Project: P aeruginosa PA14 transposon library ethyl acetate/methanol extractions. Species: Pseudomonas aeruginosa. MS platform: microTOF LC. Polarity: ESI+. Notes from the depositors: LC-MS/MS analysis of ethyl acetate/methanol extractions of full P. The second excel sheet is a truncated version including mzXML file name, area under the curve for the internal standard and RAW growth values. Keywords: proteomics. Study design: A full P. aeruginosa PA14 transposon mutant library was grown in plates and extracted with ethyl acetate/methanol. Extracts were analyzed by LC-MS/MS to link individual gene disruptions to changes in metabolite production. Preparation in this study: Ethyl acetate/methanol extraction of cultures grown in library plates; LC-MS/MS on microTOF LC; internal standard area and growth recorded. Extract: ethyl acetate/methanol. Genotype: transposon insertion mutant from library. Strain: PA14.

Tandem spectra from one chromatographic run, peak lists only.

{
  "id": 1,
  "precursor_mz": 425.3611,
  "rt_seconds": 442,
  "ions": [
  {"mz": 425.3571, "rel_int": 999},
  {"mz": 423.3250, "rel_int": 742},
  {"mz": 407.2935, "rel_int": 101},
  {"mz": 408.2821, "rel_int": 87},
  {"mz": 395.2667, "rel_int": 36},
  {"mz": 289.0191, "rel_int": 34},
  {"mz": 177.0884, "rel_int": 31},
  {"mz": 391.2627, "rel_int": 29},
  {"mz": 371.1503, "rel_int": 26},
  {"mz": 392.2564, "rel_int": 23},
  {"mz": 351.2250, "rel_int": 22}
]
}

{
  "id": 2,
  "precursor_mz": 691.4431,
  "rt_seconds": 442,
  "ions": [
  {"mz": 691.4399, "rel_int": 999},
  {"mz": 251.0912, "rel_int": 597},
  {"mz": 269.1039, "rel_int": 418},
  {"mz": 223.0948, "rel_int": 400},
  {"mz": 205.0889, "rel_int": 373},
  {"mz": 631.4100, "rel_int": 249},
  {"mz": 688.4690, "rel_int": 247},
  {"mz": 689.5006, "rel_int": 218},
  {"mz": 233.0841, "rel_int": 162},
  {"mz": 270.1023, "rel_int": 107},
  {"mz": 579.3059, "rel_int": 107},
  {"mz": 632.4224, "rel_int": 103},
  {"mz": 347.1458, "rel_int": 98},
  {"mz": 131.0902, "rel_int": 88},
  {"mz": 628.4500, "rel_int": 87},
  {"mz": 216.1420, "rel_int": 83},
  {"mz": 117.0734, "rel_int": 78},
  {"mz": 252.1004, "rel_int": 78},
  {"mz": 459.2672, "rel_int": 77},
  {"mz": 325.1642, "rel_int": 63},
  {"mz": 622.1337, "rel_int": 63},
  {"mz": 519.2961, "rel_int": 60},
  {"mz": 187.0770, "rel_int": 57},
  {"mz": 133.1047, "rel_int": 54},
  {"mz": 215.0694, "rel_int": 53},
  {"mz": 301.7812, "rel_int": 53},
  {"mz": 407.1527, "rel_int": 51},
  {"mz": 419.2279, "rel_int": 51}
]
}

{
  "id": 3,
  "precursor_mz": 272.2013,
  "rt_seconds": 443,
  "ions": [
  {"mz": 272.2011, "rel_int": 999},
  {"mz": 184.0758, "rel_int": 426},
  {"mz": 159.0665, "rel_int": 364},
  {"mz": 270.1893, "rel_int": 242},
  {"mz": 172.0761, "rel_int": 197},
  {"mz": 186.0866, "rel_int": 90},
  {"mz": 175.0670, "rel_int": 87},
  {"mz": 160.0737, "rel_int": 78},
  {"mz": 173.0801, "rel_int": 74},
  {"mz": 185.0842, "rel_int": 66},
  {"mz": 146.0534, "rel_int": 57},
  {"mz": 256.1172, "rel_int": 54},
  {"mz": 145.0461, "rel_int": 52},
  {"mz": 188.0683, "rel_int": 52},
  {"mz": 176.0721, "rel_int": 42},
  {"mz": 187.1033, "rel_int": 42},
  {"mz": 200.1261, "rel_int": 38}
]
}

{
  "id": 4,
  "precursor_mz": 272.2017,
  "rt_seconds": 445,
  "ions": [
  {"mz": 272.2004, "rel_int": 999},
  {"mz": 184.0762, "rel_int": 495},
  {"mz": 159.0680, "rel_int": 460},
  {"mz": 270.1869, "rel_int": 280},
  {"mz": 185.0849, "rel_int": 151},
  {"mz": 175.0658, "rel_int": 131},
  {"mz": 172.0762, "rel_int": 104},
  {"mz": 186.0826, "rel_int": 102},
  {"mz": 263.9810, "rel_int": 93},
  {"mz": 176.0641, "rel_int": 73},
  {"mz": 242.1748, "rel_int": 71},
  {"mz": 168.0838, "rel_int": 69},
  {"mz": 179.1391, "rel_int": 69},
  {"mz": 188.0776, "rel_int": 60},
  {"mz": 227.0824, "rel_int": 58},
  {"mz": 173.0841, "rel_int": 55},
  {"mz": 147.0647, "rel_int": 53},
  {"mz": 199.1001, "rel_int": 42}
]
}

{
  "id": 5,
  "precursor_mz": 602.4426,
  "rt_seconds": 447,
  "ions": [
  {"mz": 602.4369, "rel_int": 999},
  {"mz": 225.0754, "rel_int": 711},
  {"mz": 179.0702, "rel_int": 400},
  {"mz": 281.1339, "rel_int": 378},
  {"mz": 493.2738, "rel_int": 323},
  {"mz": 490.3160, "rel_int": 295},
  {"mz": 600.4238, "rel_int": 250},
  {"mz": 433.2503, "rel_int": 227},
  {"mz": 207.0714, "rel_int": 202},
  {"mz": 488.2946, "rel_int": 163},
  {"mz": 545.3773, "rel_int": 157},
  {"mz": 491.3210, "rel_int": 128},
  {"mz": 599.5126, "rel_int": 125},
  {"mz": 337.2101, "rel_int": 112},
  {"mz": 249.1068, "rel_int": 109},
  {"mz": 233.1342, "rel_int": 102},
  {"mz": 473.3336, "rel_int": 102},
  {"mz": 227.0912, "rel_int": 99},
  {"mz": 299.1457, "rel_int": 90},
  {"mz": 419.1754, "rel_int": 90},
  {"mz": 312.3018, "rel_int": 86},
  {"mz": 559.3051, "rel_int": 86},
  {"mz": 165.0519, "rel_int": 80},
  {"mz": 135.0530, "rel_int": 77},
  {"mz": 226.0837, "rel_int": 77},
  {"mz": 161.0557, "rel_int": 74},
  {"mz": 502.4316, "rel_int": 70},
  {"mz": 581.8222, "rel_int": 70}
]
}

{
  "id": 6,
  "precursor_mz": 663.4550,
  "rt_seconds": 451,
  "ions": [
  {"mz": 495.2660, "rel_int": 999},
  {"mz": 439.2038, "rel_int": 537},
  {"mz": 551.3268, "rel_int": 497},
  {"mz": 383.1409, "rel_int": 428},
  {"mz": 607.3893, "rel_int": 417},
  {"mz": 496.2671, "rel_int": 328},
  {"mz": 552.3321, "rel_int": 254},
  {"mz": 440.2043, "rel_int": 151},
  {"mz": 608.4033, "rel_int": 108},
  {"mz": 327.0800, "rel_int": 90},
  {"mz": 384.1417, "rel_int": 86},
  {"mz": 497.2792, "rel_int": 81},
  {"mz": 307.1088, "rel_int": 70},
  {"mz": 385.1338, "rel_int": 60},
  {"mz": 553.3273, "rel_int": 50},
  {"mz": 364.1395, "rel_int": 41},
  {"mz": 147.1149, "rel_int": 38},
  {"mz": 252.0535, "rel_int": 35},
  {"mz": 554.3578, "rel_int": 34},
  {"mz": 464.2537, "rel_int": 32},
  {"mz": 609.4004, "rel_int": 31},
  {"mz": 441.1996, "rel_int": 30},
  {"mz": 456.1316, "rel_int": 30},
  {"mz": 251.0527, "rel_int": 29},
  {"mz": 363.1604, "rel_int": 29},
  {"mz": 173.1581, "rel_int": 26},
  {"mz": 328.0867, "rel_int": 26},
  {"mz": 508.3938, "rel_int": 24}
]
}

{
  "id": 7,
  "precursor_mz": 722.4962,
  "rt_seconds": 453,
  "ions": [
  {"mz": 685.4338, "rel_int": 999},
  {"mz": 495.2625, "rel_int": 882},
  {"mz": 607.3842, "rel_int": 830},
  {"mz": 551.3270, "rel_int": 762},
  {"mz": 439.1988, "rel_int": 400},
  {"mz": 608.3887, "rel_int": 329},
  {"mz": 552.3344, "rel_int": 304},
  {"mz": 496.2616, "rel_int": 233},
  {"mz": 663.4575, "rel_int": 183},
  {"mz": 664.4476, "rel_int": 164},
  {"mz": 686.4503, "rel_int": 77},
  {"mz": 463.4431, "rel_int": 71},
  {"mz": 440.2119, "rel_int": 69},
  {"mz": 570.6228, "rel_int": 69},
  {"mz": 338.0671, "rel_int": 62},
  {"mz": 513.7246, "rel_int": 60},
  {"mz": 307.1085, "rel_int": 54},
  {"mz": 383.1285, "rel_int": 54},
  {"mz": 327.0827, "rel_int": 50},
  {"mz": 338.3484, "rel_int": 48},
  {"mz": 550.5219, "rel_int": 48},
  {"mz": 686.1548, "rel_int": 48},
  {"mz": 665.4457, "rel_int": 46},
  {"mz": 545.8657, "rel_int": 42},
  {"mz": 609.4061, "rel_int": 42},
  {"mz": 686.5839, "rel_int": 42},
  {"mz": 578.5265, "rel_int": 37},
  {"mz": 553.3728, "rel_int": 27}
]
}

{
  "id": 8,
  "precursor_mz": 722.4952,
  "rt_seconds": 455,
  "ions": [
  {"mz": 685.4363, "rel_int": 999},
  {"mz": 551.3322, "rel_int": 576},
  {"mz": 607.3936, "rel_int": 501},
  {"mz": 495.2666, "rel_int": 364},
  {"mz": 663.4506, "rel_int": 296},
  {"mz": 496.2624, "rel_int": 228},
  {"mz": 608.3918, "rel_int": 190},
  {"mz": 552.3331, "rel_int": 185},
  {"mz": 686.4332, "rel_int": 170},
  {"mz": 383.1394, "rel_int": 157},
  {"mz": 439.2087, "rel_int": 129},
  {"mz": 664.4622, "rel_int": 121},
  {"mz": 440.2207, "rel_int": 106},
  {"mz": 620.7366, "rel_int": 53},
  {"mz": 703.4601, "rel_int": 51},
  {"mz": 553.3296, "rel_int": 48},
  {"mz": 609.4125, "rel_int": 43},
  {"mz": 665.4722, "rel_int": 43},
  {"mz": 495.7403, "rel_int": 41},
  {"mz": 660.4502, "rel_int": 41},
  {"mz": 422.2621, "rel_int": 38},
  {"mz": 498.2555, "rel_int": 31},
  {"mz": 687.1468, "rel_int": 22}
]
}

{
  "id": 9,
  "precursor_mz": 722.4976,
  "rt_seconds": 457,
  "ions": [
  {"mz": 685.4379, "rel_int": 999},
  {"mz": 495.2658, "rel_int": 399},
  {"mz": 607.3880, "rel_int": 366},
  {"mz": 551.3276, "rel_int": 248},
  {"mz": 686.4429, "rel_int": 174},
  {"mz": 552.3343, "rel_int": 132},
  {"mz": 439.1983, "rel_int": 117},
  {"mz": 663.4503, "rel_int": 116},
  {"mz": 608.3920, "rel_int": 112},
  {"mz": 440.1971, "rel_int": 68},
  {"mz": 496.2715, "rel_int": 58},
  {"mz": 383.1501, "rel_int": 52},
  {"mz": 664.4532, "rel_int": 49},
  {"mz": 384.1699, "rel_int": 39},
  {"mz": 467.7634, "rel_int": 35},
  {"mz": 497.2531, "rel_int": 35},
  {"mz": 720.0828, "rel_int": 35},
  {"mz": 577.5008, "rel_int": 34},
  {"mz": 696.3577, "rel_int": 32},
  {"mz": 344.1899, "rel_int": 31},
  {"mz": 328.0759, "rel_int": 30},
  {"mz": 687.4452, "rel_int": 30},
  {"mz": 527.8649, "rel_int": 27},
  {"mz": 553.4289, "rel_int": 27},
  {"mz": 618.5004, "rel_int": 27},
  {"mz": 686.9703, "rel_int": 27},
  {"mz": 609.4125, "rel_int": 24},
  {"mz": 682.9761, "rel_int": 20}
]
}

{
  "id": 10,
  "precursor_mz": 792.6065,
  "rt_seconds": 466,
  "ions": [
  {"mz": 130.1583, "rel_int": 999},
  {"mz": 260.1645, "rel_int": 782},
  {"mz": 131.1622, "rel_int": 163},
  {"mz": 270.1799, "rel_int": 72},
  {"mz": 265.2573, "rel_int": 69},
  {"mz": 565.4156, "rel_int": 67},
  {"mz": 461.2668, "rel_int": 64},
  {"mz": 193.0849, "rel_int": 62},
  {"mz": 432.2241, "rel_int": 59},
  {"mz": 733.4411, "rel_int": 59},
  {"mz": 685.4362, "rel_int": 52},
  {"mz": 261.1828, "rel_int": 49},
  {"mz": 334.2127, "rel_int": 47},
  {"mz": 790.5762, "rel_int": 37}
]
}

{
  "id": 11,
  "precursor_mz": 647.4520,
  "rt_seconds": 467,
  "ions": [
  {"mz": 647.4452, "rel_int": 999},
  {"mz": 535.3221, "rel_int": 232},
  {"mz": 423.2123, "rel_int": 104},
  {"mz": 189.0824, "rel_int": 102},
  {"mz": 304.1513, "rel_int": 85},
  {"mz": 645.4543, "rel_int": 74},
  {"mz": 284.1831, "rel_int": 72},
  {"mz": 185.1068, "rel_int": 67},
  {"mz": 273.2128, "rel_int": 67},
  {"mz": 199.1252, "rel_int": 61},
  {"mz": 175.1249, "rel_int": 59},
  {"mz": 338.1938, "rel_int": 59},
  {"mz": 243.1356, "rel_int": 56},
  {"mz": 173.1232, "rel_int": 54},
  {"mz": 190.1268, "rel_int": 54},
  {"mz": 349.1234, "rel_int": 54},
  {"mz": 514.2415, "rel_int": 54},
  {"mz": 186.0794, "rel_int": 52},
  {"mz": 224.1029, "rel_int": 48},
  {"mz": 335.2230, "rel_int": 46},
  {"mz": 505.2329, "rel_int": 46},
  {"mz": 603.1354, "rel_int": 46},
  {"mz": 368.1333, "rel_int": 43},
  {"mz": 217.1220, "rel_int": 37},
  {"mz": 350.1569, "rel_int": 37},
  {"mz": 536.3369, "rel_int": 35},
  {"mz": 479.2522, "rel_int": 30}
]
}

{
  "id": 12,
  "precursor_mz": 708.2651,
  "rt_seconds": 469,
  "ions": [
  {"mz": 667.2276, "rel_int": 999},
  {"mz": 668.2298, "rel_int": 470},
  {"mz": 669.2237, "rel_int": 425},
  {"mz": 383.0827, "rel_int": 124},
  {"mz": 651.1989, "rel_int": 113},
  {"mz": 317.0327, "rel_int": 104},
  {"mz": 670.2258, "rel_int": 95},
  {"mz": 433.1104, "rel_int": 79},
  {"mz": 653.2008, "rel_int": 69},
  {"mz": 301.0192, "rel_int": 58},
  {"mz": 333.0350, "rel_int": 53},
  {"mz": 685.2389, "rel_int": 50},
  {"mz": 445.0321, "rel_int": 48},
  {"mz": 611.1594, "rel_int": 48},
  {"mz": 299.0238, "rel_int": 46},
  {"mz": 668.7423, "rel_int": 45},
  {"mz": 671.2058, "rel_int": 43},
  {"mz": 401.0694, "rel_int": 43},
  {"mz": 652.1935, "rel_int": 43},
  {"mz": 385.0813, "rel_int": 40},
  {"mz": 377.0507, "rel_int": 36},
  {"mz": 421.0869, "rel_int": 36},
  {"mz": 595.1437, "rel_int": 35},
  {"mz": 687.2310, "rel_int": 35},
  {"mz": 417.1021, "rel_int": 34},
  {"mz": 265.0965, "rel_int": 32},
  {"mz": 654.2065, "rel_int": 31},
  {"mz": 667.7356, "rel_int": 31}
]
}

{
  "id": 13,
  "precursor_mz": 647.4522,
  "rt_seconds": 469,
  "ions": [
  {"mz": 535.3137, "rel_int": 999},
  {"mz": 423.1932, "rel_int": 526},
  {"mz": 213.0695, "rel_int": 456},
  {"mz": 477.3438, "rel_int": 395},
  {"mz": 592.3632, "rel_int": 280},
  {"mz": 267.1449, "rel_int": 263},
  {"mz": 139.0658, "rel_int": 254},
  {"mz": 536.3070, "rel_int": 254},
  {"mz": 589.4348, "rel_int": 245},
  {"mz": 190.1340, "rel_int": 237},
  {"mz": 490.3264, "rel_int": 237},
  {"mz": 601.3638, "rel_int": 237},
  {"mz": 247.1458, "rel_int": 219},
  {"mz": 371.1823, "rel_int": 219},
  {"mz": 434.2721, "rel_int": 219},
  {"mz": 245.1258, "rel_int": 202},
  {"mz": 562.3926, "rel_int": 202},
  {"mz": 644.3070, "rel_int": 202},
  {"mz": 366.2011, "rel_int": 193},
  {"mz": 424.1964, "rel_int": 193},
  {"mz": 149.1022, "rel_int": 184},
  {"mz": 365.1772, "rel_int": 184},
  {"mz": 537.3336, "rel_int": 175},
  {"mz": 407.1988, "rel_int": 167},
  {"mz": 604.4313, "rel_int": 167},
  {"mz": 644.9219, "rel_int": 167}
]
}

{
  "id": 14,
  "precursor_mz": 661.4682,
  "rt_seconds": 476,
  "ions": [
  {"mz": 661.4651, "rel_int": 999},
  {"mz": 549.3384, "rel_int": 390},
  {"mz": 225.0728, "rel_int": 242},
  {"mz": 265.0714, "rel_int": 152},
  {"mz": 495.2706, "rel_int": 125},
  {"mz": 550.3336, "rel_int": 103},
  {"mz": 490.3041, "rel_int": 90},
  {"mz": 601.4492, "rel_int": 90},
  {"mz": 603.4517, "rel_int": 86},
  {"mz": 227.0719, "rel_int": 81},
  {"mz": 179.0616, "rel_int": 73},
  {"mz": 256.0558, "rel_int": 70},
  {"mz": 602.4344, "rel_int": 68},
  {"mz": 659.4874, "rel_int": 68},
  {"mz": 131.1557, "rel_int": 66},
  {"mz": 306.1705, "rel_int": 64},
  {"mz": 437.2179, "rel_int": 64},
  {"mz": 658.3531, "rel_int": 64},
  {"mz": 197.0841, "rel_int": 59},
  {"mz": 551.3292, "rel_int": 57},
  {"mz": 377.2078, "rel_int": 55},
  {"mz": 505.2070, "rel_int": 55},
  {"mz": 135.1123, "rel_int": 53},
  {"mz": 171.0921, "rel_int": 53},
  {"mz": 322.1327, "rel_int": 53},
  {"mz": 122.0703, "rel_int": 51},
  {"mz": 209.0786, "rel_int": 51},
  {"mz": 545.3439, "rel_int": 51}
]
}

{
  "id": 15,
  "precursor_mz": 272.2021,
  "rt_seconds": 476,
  "ions": [
  {"mz": 272.2018, "rel_int": 999},
  {"mz": 270.1791, "rel_int": 214},
  {"mz": 172.0753, "rel_int": 184},
  {"mz": 184.0727, "rel_int": 177},
  {"mz": 175.0644, "rel_int": 172},
  {"mz": 159.0688, "rel_int": 137},
  {"mz": 185.0818, "rel_int": 122},
  {"mz": 188.0593, "rel_int": 78},
  {"mz": 270.3141, "rel_int": 78},
  {"mz": 145.0536, "rel_int": 66},
  {"mz": 168.0791, "rel_int": 66},
  {"mz": 158.0526, "rel_int": 64},
  {"mz": 173.0906, "rel_int": 61},
  {"mz": 198.0842, "rel_int": 57},
  {"mz": 156.0875, "rel_int": 49},
  {"mz": 186.0702, "rel_int": 40}
]
}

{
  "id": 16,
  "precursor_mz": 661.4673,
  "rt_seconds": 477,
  "ions": [
  {"mz": 661.4654, "rel_int": 999},
  {"mz": 225.0766, "rel_int": 474},
  {"mz": 549.3414, "rel_int": 160},
  {"mz": 601.4506, "rel_int": 140},
  {"mz": 207.0650, "rel_int": 129},
  {"mz": 179.0689, "rel_int": 110},
  {"mz": 489.3200, "rel_int": 92},
  {"mz": 161.0601, "rel_int": 90},
  {"mz": 189.0553, "rel_int": 77},
  {"mz": 658.5121, "rel_int": 60},
  {"mz": 602.4468, "rel_int": 55},
  {"mz": 377.1935, "rel_int": 48},
  {"mz": 163.0760, "rel_int": 44},
  {"mz": 659.5069, "rel_int": 41},
  {"mz": 226.0755, "rel_int": 37},
  {"mz": 133.0693, "rel_int": 37},
  {"mz": 243.0843, "rel_int": 35},
  {"mz": 546.3723, "rel_int": 35},
  {"mz": 197.0857, "rel_int": 33},
  {"mz": 551.3198, "rel_int": 32},
  {"mz": 437.2118, "rel_int": 30},
  {"mz": 550.3549, "rel_int": 24},
  {"mz": 603.4669, "rel_int": 21},
  {"mz": 183.0667, "rel_int": 20},
  {"mz": 397.3469, "rel_int": 19},
  {"mz": 505.8515, "rel_int": 19},
  {"mz": 151.0766, "rel_int": 19},
  {"mz": 208.0684, "rel_int": 19}
]
}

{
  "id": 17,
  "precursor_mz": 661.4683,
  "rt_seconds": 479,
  "ions": [
  {"mz": 661.4701, "rel_int": 999},
  {"mz": 225.0760, "rel_int": 793},
  {"mz": 601.4478, "rel_int": 202},
  {"mz": 377.1936, "rel_int": 153},
  {"mz": 658.5020, "rel_int": 149},
  {"mz": 207.0714, "rel_int": 147},
  {"mz": 179.0711, "rel_int": 143},
  {"mz": 659.5112, "rel_int": 121},
  {"mz": 549.3279, "rel_int": 118},
  {"mz": 243.0876, "rel_int": 115},
  {"mz": 489.3166, "rel_int": 98},
  {"mz": 490.3329, "rel_int": 90},
  {"mz": 189.0582, "rel_int": 84},
  {"mz": 226.0793, "rel_int": 82},
  {"mz": 602.4589, "rel_int": 72},
  {"mz": 434.2468, "rel_int": 70},
  {"mz": 161.0608, "rel_int": 62},
  {"mz": 259.7731, "rel_int": 54},
  {"mz": 131.1638, "rel_int": 43},
  {"mz": 176.0814, "rel_int": 43},
  {"mz": 181.0898, "rel_int": 43},
  {"mz": 546.3839, "rel_int": 43},
  {"mz": 325.1143, "rel_int": 42},
  {"mz": 113.0200, "rel_int": 41},
  {"mz": 378.1965, "rel_int": 38},
  {"mz": 547.3738, "rel_int": 38},
  {"mz": 337.2020, "rel_int": 37},
  {"mz": 134.0704, "rel_int": 35}
]
}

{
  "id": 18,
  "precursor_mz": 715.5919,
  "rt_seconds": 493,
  "ions": [
  {"mz": 130.1597, "rel_int": 999},
  {"mz": 530.3810, "rel_int": 165},
  {"mz": 575.5172, "rel_int": 116},
  {"mz": 102.0642, "rel_int": 98},
  {"mz": 95.0792, "rel_int": 92},
  {"mz": 321.2646, "rel_int": 89},
  {"mz": 697.5847, "rel_int": 86},
  {"mz": 472.1149, "rel_int": 83},
  {"mz": 715.5948, "rel_int": 80},
  {"mz": 271.1957, "rel_int": 74},
  {"mz": 379.1756, "rel_int": 70},
  {"mz": 572.4825, "rel_int": 67},
  {"mz": 131.1644, "rel_int": 61},
  {"mz": 288.2073, "rel_int": 58},
  {"mz": 586.4767, "rel_int": 52}
]
}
